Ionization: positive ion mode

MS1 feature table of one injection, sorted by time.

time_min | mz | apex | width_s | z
6.11 | 102.010 | 4.0e1 | 5 | -
6.16 | 143.039 | 3.7e1 | 21 | -
6.17 | 575.169 | 7.0e1 | 16 | -
6.18 | 823.331 | 1.2e2 | 10 | 1
6.18 | 130.007 | 7.1e1 | 84 | -
6.20 | 111.983 | 4.0e1 | 13 | -
6.21 | 141.958 | 7.6e1 | 25 | -
6.23 | 130.965 | 1.1e2 | 332 | -
6.23 | 153.949 | 3.2e1 | 13 | -
6.24 | 151.950 | 3.8e1 | 7 | -
6.26 | 149.952 | 6.8e1 | 33 | -
6.33 | 525.190 | 9.2e1 | 9 | 1
6.33 | 191.140 | 4.2e1 | 5 | -
6.35 | 543.199 | 1.2e2 | 12 | 1
6.40 | 679.292 | 7.0e1 | 9 | -
6.40 | 141.957 | 7.0e1 | 24 | -
6.41 | 680.287 | 3.5e1 | 12 | -
6.42 | 151.950 | 3.4e1 | 9 | -
6.52 | 650.281 | 5.9e1 | 12 | -
6.54 | 128.948 | 7.2e1 | 6 | 1
6.55 | 102.012 | 4.7e1 | 33 | -
6.56 | 111.981 | 4.3e1 | 22 | -
6.60 | 111.983 | 4.3e1 | 16 | -
6.62 | 149.952 | 7.2e1 | 21 | -
6.63 | 141.960 | 6.7e1 | 5 | -
6.69 | 154.992 | 3.6e1 | 7 | -
6.69 | 169.976 | 3.3e1 | 19 | -
6.82 | 111.982 | 4.2e1 | 16 | -
6.83 | 171.990 | 3.3e1 | 16 | -
6.90 | 169.978 | 3.3e1 | 6 | -
6.94 | 186.954 | 9.5e1 | 17 | -
6.95 | 121.956 | 3.2e1 | 13 | -
6.98 | 158.001 | 1.1e2 | 123 | -
6.98 | 102.012 | 4.9e1 | 25 | -
7.02 | 154.986 | 4.1e1 | 6 | -
7.07 | 151.948 | 4.7e1 | 36 | -
7.15 | 111.982 | 4.2e1 | 12 | -
7.18 | 154.989 | 4.7e1 | 9 | -
7.20 | 153.950 | 3.7e1 | 15 | -
7.22 | 102.014 | 4.1e1 | 13 | -
7.31 | 151.951 | 3.3e1 | 6 | -
7.35 | 154.987 | 5.2e1 | 10 | -
7.35 | 169.975 | 3.9e1 | 17 | -
7.47 | 141.958 | 8.4e1 | 56 | -
7.49 | 158.001 | 1.1e2 | 119 | -
7.50 | 111.981 | 5.0e1 | 16 | -
7.51 | 153.947 | 3.3e1 | 7 | -
7.52 | 128.950 | 9.4e1 | 168 | -
7.53 | 171.990 | 3.3e1 | 15 | -
7.53 | 154.986 | 5.4e1 | 14 | -
7.56 | 110.017 | 5.1e1 | 110 | -
7.60 | 151.949 | 4.3e1 | 29 | -
7.64 | 102.011 | 4.7e1 | 17 | -
7.66 | 130.007 | 8.2e1 | 258 | -
7.77 | 141.960 | 6.1e1 | 6 | -
7.78 | 111.982 | 4.1e1 | 20 | -
7.89 | 154.989 | 4.5e1 | 10 | -
7.96 | 111.983 | 4.5e1 | 7 | -
7.97 | 141.960 | 7.2e1 | 7 | -
8.08 | 154.989 | 4.8e1 | 9 | -
8.08 | 153.949 | 4.1e1 | 10 | -
8.12 | 171.989 | 3.2e1 | 17 | -
8.18 | 154.986 | 4.5e1 | 4 | -
8.22 | 141.958 | 7.3e1 | 30 | -
8.23 | 169.977 | 3.3e1 | 9 | -
8.24 | 228.193 | 4.5e1 | 22 | -
8.26 | 130.005 | 7.0e1 | 6 | -
8.29 | 102.012 | 4.1e1 | 21 | -
8.30 | 151.950 | 4.8e1 | 37 | -
8.31 | 153.946 | 3.6e1 | 9 | -
8.34 | 156.974 | 3.2e1 | 3 | -
8.37 | 141.961 | 5.9e1 | 4 | -
8.37 | 111.982 | 4.3e1 | 51 | -
8.38 | 139.982 | 3.5e1 | 7 | -
8.39 | 153.951 | 4.1e1 | 7 | -
8.45 | 169.978 | 3.3e1 | 7 | -
8.46 | 141.956 | 6.8e1 | 9 | -
8.46 | 115.964 | 3.3e1 | 10 | -
8.49 | 151.950 | 4.5e1 | 7 | -
8.52 | 153.948 | 3.6e1 | 7 | -
8.53 | 186.955 | 1.0e2 | 98 | -
8.53 | 169.974 | 3.7e1 | 5 | -
8.62 | 151.949 | 4.3e1 | 9 | -
8.71 | 153.948 | 4.1e1 | 6 | -
8.73 | 186.955 | 9.6e1 | 18 | -
8.73 | 149.952 | 8.6e1 | 136 | -
8.74 | 121.958 | 3.3e1 | 39 | -
8.76 | 171.990 | 3.8e1 | 13 | -
8.77 | 154.988 | 4.9e1 | 22 | -
8.79 | 141.959 | 6.5e1 | 30 | -
8.80 | 182.969 | 3.6e1 | 4 | -
8.83 | 151.952 | 5.5e1 | 14 | -
8.83 | 102.012 | 3.7e1 | 15 | -
8.90 | 432.233 | 9.0e1 | 22 | 1
8.90 | 474.240 | 1.0e2 | 14 | -
8.90 | 121.064 | 1.0e2 | 7 | -
8.90 | 186.957 | 8.6e1 | 5 | -
8.90 | 154.987 | 4.8e1 | 13 | -
8.90 | 488.254 | 3.8e1 | 5 | -
8.90 | 139.986 | 3.5e1 | 8 | -
